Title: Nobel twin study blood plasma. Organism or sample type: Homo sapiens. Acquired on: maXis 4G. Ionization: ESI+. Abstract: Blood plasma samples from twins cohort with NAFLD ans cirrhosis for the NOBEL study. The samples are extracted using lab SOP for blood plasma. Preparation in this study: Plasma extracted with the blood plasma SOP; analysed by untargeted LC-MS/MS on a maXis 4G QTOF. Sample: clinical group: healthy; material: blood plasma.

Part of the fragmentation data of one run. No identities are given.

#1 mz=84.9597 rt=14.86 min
productMz=84.083 abundance=7
productMz=84.959 abundance=100

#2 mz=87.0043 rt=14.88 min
productMz=76.017 abundance=42
productMz=77.002 abundance=30
productMz=77.999 abundance=22
productMz=82.994 abundance=39
productMz=87.004 abundance=100

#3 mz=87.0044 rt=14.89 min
productMz=76.017 abundance=19
productMz=77.002 abundance=16
productMz=77.996 abundance=5
productMz=85.006 abundance=17
productMz=87.004 abundance=100

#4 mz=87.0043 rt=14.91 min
productMz=77.001 abundance=17
productMz=77.998 abundance=17
productMz=84.015 abundance=5
productMz=85.005 abundance=14
productMz=87.004 abundance=100

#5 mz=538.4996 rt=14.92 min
productMz=215.789 abundance=17
productMz=284.900 abundance=15
productMz=333.158 abundance=15
productMz=336.802 abundance=16
productMz=381.794 abundance=23
productMz=489.819 abundance=29
productMz=490.814 abundance=22
productMz=498.489 abundance=100
productMz=507.498 abundance=61
productMz=507.998 abundance=21

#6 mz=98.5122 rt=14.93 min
productMz=77.999 abundance=12
productMz=82.997 abundance=6
productMz=86.005 abundance=3
productMz=87.004 abundance=100
productMz=90.947 abundance=2
productMz=95.011 abundance=2
productMz=96.009 abundance=80
productMz=97.010 abundance=6

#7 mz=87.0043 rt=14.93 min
productMz=76.958 abundance=16
productMz=77.001 abundance=54
productMz=78.000 abundance=36
productMz=87.004 abundance=100

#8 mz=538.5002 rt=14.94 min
productMz=202.873 abundance=22
productMz=318.785 abundance=34
productMz=320.913 abundance=32
productMz=406.263 abundance=26
productMz=489.816 abundance=50
productMz=496.471 abundance=22
productMz=498.492 abundance=87
productMz=507.497 abundance=100
productMz=507.990 abundance=18
productMz=527.530 abundance=19

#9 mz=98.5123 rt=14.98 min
productMz=77.999 abundance=21
productMz=81.937 abundance=6
productMz=82.997 abundance=6
productMz=86.007 abundance=11
productMz=87.004 abundance=100
productMz=88.005 abundance=8
productMz=90.948 abundance=12
productMz=95.011 abundance=3
productMz=96.009 abundance=38
productMz=97.009 abundance=10

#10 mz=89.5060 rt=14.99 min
productMz=76.934 abundance=8
productMz=77.002 abundance=11
productMz=78.000 abundance=20
productMz=81.938 abundance=100
productMz=82.939 abundance=9
productMz=82.998 abundance=10
productMz=86.005 abundance=24
productMz=87.005 abundance=70
productMz=88.005 abundance=11
